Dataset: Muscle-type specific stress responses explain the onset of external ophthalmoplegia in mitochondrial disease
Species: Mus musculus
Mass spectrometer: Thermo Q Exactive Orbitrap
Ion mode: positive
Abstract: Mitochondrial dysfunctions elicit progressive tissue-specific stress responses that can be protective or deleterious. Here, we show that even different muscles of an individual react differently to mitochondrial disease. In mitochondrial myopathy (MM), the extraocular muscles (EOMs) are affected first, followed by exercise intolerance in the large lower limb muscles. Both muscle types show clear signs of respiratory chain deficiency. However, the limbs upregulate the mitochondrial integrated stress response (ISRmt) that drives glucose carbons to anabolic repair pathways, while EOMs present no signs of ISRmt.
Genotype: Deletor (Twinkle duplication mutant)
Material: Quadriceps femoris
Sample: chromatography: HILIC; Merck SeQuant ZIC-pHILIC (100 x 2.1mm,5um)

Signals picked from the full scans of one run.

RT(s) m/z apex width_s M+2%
232 129.079 2.6e5 13 -
232 157.086 2.5e5 16 -
232 139.073 2.4e5 8 -
232 151.062 2.0e5 9 -
232 138.055 1.9e5 13 -
232 196.118 1.0e5 9 -
232 167.082 1.0e5 18 -
232 175.072 1.0e5 5 -
232 294.145 1.0e5 18 -
232 185.081 8.9e4 19 -
234 174.113 8.2e5 13 -
234 142.087 7.4e5 13 -
234 156.102 5.8e5 12 -
234 164.038 3.2e5 11 -
234 109.032 2.5e5 8 -
234 139.076 2.4e5 14 -
234 202.173 1.6e5 12 -
234 252.109 1.6e5 13 -
235 249.145 1.9e6 12 -
235 160.097 6.4e5 15 -
235 266.139 5.8e5 12 -
235 121.051 3.8e5 8 -
235 199.073 3.3e5 11 -
235 349.224 2.6e5 16 -
235 320.243 2.4e5 25 -
235 302.150 1.5e5 15 -
235 203.103 8.8e4 14 -
235 122.027 8.2e4 11 -
235 150.092 8.0e4 16 -
236 178.108 4.9e5 13 -
236 221.055 9.0e4 12 -
237 187.108 9.4e4 18 -
238 176.082 1.1e5 8 -
238 241.204 9.6e4 18 -
240 211.119 1.4e6 14 -
240 181.053 6.0e5 8 -
240 158.081 2.5e5 24 -
240 288.181 1.7e5 20 -
240 71.049 1.6e5 8 -
240 117.055 1.5e5 11 -
240 185.092 1.4e5 19 -
240 212.105 1.4e5 8 -
240 343.198 9.6e4 24 -
240 212.084 9.5e4 13 -
241 158.154 1.3e6 35 -
241 130.123 7.7e5 16 -
241 61.040 5.8e5 9 -
241 162.059 5.3e5 9 -
241 114.128 4.0e5 12 -
241 137.046 3.0e5 18 -
241 203.223 2.5e5 53 -
241 268.127 2.1e5 16 -
241 85.028 2.0e5 5 -
241 235.081 1.6e5 22 -
241 250.051 1.6e5 32 -
241 188.092 9.5e4 43 -
241 203.035 8.1e4 9 -
241 186.076 8.0e4 32 -
242 283.140 2.2e6 16 -
242 217.119 2.9e5 15 -
242 376.233 2.4e5 42 -
242 206.082 2.3e5 12 -
242 313.176 1.4e5 75 -
242 231.098 1.2e5 13 -
242 289.101 1.0e5 9 -
243 246.145 3.2e5 22 -
243 286.104 1.9e5 9 -
243 71.049 1.1e5 16 -
243 154.061 1.1e5 18 -
243 201.112 8.6e4 69 -
243 308.085 8.4e4 12 -
244 232.164 4.6e5 12 -
244 102.055 1.6e5 11 -
244 462.152 1.0e5 9 -
245 304.300 1.4e5 25 -
245 113.071 1.2e5 15 -
245 258.095 8.6e4 13 -
247 240.102 2.0e6 14 -
247 204.087 9.7e4 22 -
247 403.110 8.5e4 15 -
248 173.081 3.8e5 18 -
248 85.028 2.8e5 12 -
248 233.152 2.4e5 13 -
248 236.113 1.0e5 18 -
249 58.038 1.0e5 16 -
250 284.197 1.4e5 35 -
251 232.143 5.3e5 18 -
251 254.103 1.1e5 14 -
251 232.063 8.5e4 8 -
251 261.181 8.1e4 14 -
252 69.045 1.0e6 14 -
252 61.040 5.9e5 8 -
252 110.060 5.0e5 7 -
252 75.055 2.7e5 8 -
252 172.097 2.3e5 43 -
252 423.097 2.0e5 19 -
252 178.054 2.0e5 22 -
252 303.138 1.4e5 14 -
252 67.029 1.4e5 72 -
254 134.027 8.1e5 8 -
254 122.081 5.2e5 12 -
254 245.096 1.1e5 9 -
254 133.105 8.7e4 22 -
254 293.117 8.0e4 14 -
255 401.115 1.7e6 18 -
255 333.109 1.8e5 12 -
255 416.213 1.4e5 21 -
255 360.107 1.1e5 41 -
255 212.118 8.9e4 23 -
256 134.060 1.1e6 14 -
256 74.060 5.7e5 22 -
256 287.117 1.4e5 33 -
256 376.223 1.2e5 21 -
256 260.096 1.0e5 13 -
257 186.113 2.2e5 16 -
257 181.064 1.9e5 16 -
257 327.008 1.6e5 73 -
257 253.119 1.6e5 20 -
257 329.005 1.5e5 79 -
257 241.093 1.1e5 12 -
257 151.087 9.4e4 27 -
257 346.223 9.4e4 25 -
257 201.087 8.1e4 12 -
258 311.127 4.1e5 18 -
258 185.100 3.4e5 14 -
258 323.182 3.1e5 20 -
258 220.204 1.6e5 15 -
258 231.142 1.3e5 14 -
258 230.085 1.1e5 16 -
258 223.126 1.1e5 14 -
258 247.144 1.0e5 13 -
260 461.211 1.4e6 14 -
260 359.104 8.9e5 52 -
260 221.116 3.2e5 9 -
260 265.176 2.3e5 18 -
260 220.097 1.6e5 11 -
260 381.086 1.6e5 40 -
260 220.029 1.4e5 12 -
260 324.092 1.2e5 19 -
261 90.055 1.1e6 25 -
261 59.061 9.2e5 61 -
261 100.039 6.9e5 9 -
261 117.066 6.5e5 8 -
261 89.071 2.6e5 14 -
261 120.066 1.8e5 13 -
261 172.133 1.7e5 61 -
261 95.024 1.6e5 9 -
261 132.077 1.5e5 6 -
261 117.102 1.5e5 9 -
261 128.107 1.5e5 34 -
261 127.087 1.4e5 25 -
261 113.107 1.4e5 18 -
261 72.044 1.3e5 18 -
261 419.316 8.6e4 74 -
261 88.039 8.5e4 19 -
261 57.070 8.3e4 11 -
262 224.128 1.6e6 144 -
262 190.108 1.6e6 75 -
262 86.097 1.5e6 19 -
262 213.099 1.5e6 74 -
262 196.064 1.1e6 11 -
262 230.139 1.0e6 13 -
262 175.108 9.1e5 13 -
262 129.055 5.9e5 16 -
262 190.144 5.6e5 13 -
262 191.049 5.1e5 13 -
262 246.115 4.1e5 16 -
262 253.128 3.8e5 13 -
262 162.113 3.2e5 18 -
262 98.024 3.0e5 13 -
262 258.074 3.0e5 18 -
262 170.081 2.7e5 16 -
262 264.082 2.6e5 15 -
262 183.102 2.2e5 82 -
262 275.110 2.1e5 12 -
262 182.082 2.0e5 18 -
262 209.154 1.9e5 63 -
262 179.118 1.8e5 9 -
262 140.082 1.5e5 14 -
262 169.047 1.5e5 20 -
262 272.161 1.4e5 14 -
262 374.162 1.3e5 12 -
262 55.029 1.2e5 16 -
262 252.189 1.2e5 19 -
262 257.150 1.2e5 48 -
262 83.049 1.2e5 14 -
262 89.107 1.1e5 9 -
262 261.127 1.1e5 19 -
262 218.046 1.0e5 13 -
262 219.098 1.0e5 8 -
262 211.133 9.9e4 21 -
262 185.092 9.4e4 15 -
262 215.094 9.4e4 25 -
262 223.116 9.3e4 22 -
262 112.087 9.3e4 14 -
262 245.118 8.8e4 22 -
262 85.065 8.4e4 14 -
262 116.034 8.2e4 16 -
262 181.122 8.0e4 29 -
262 107.070 7.9e4 14 -
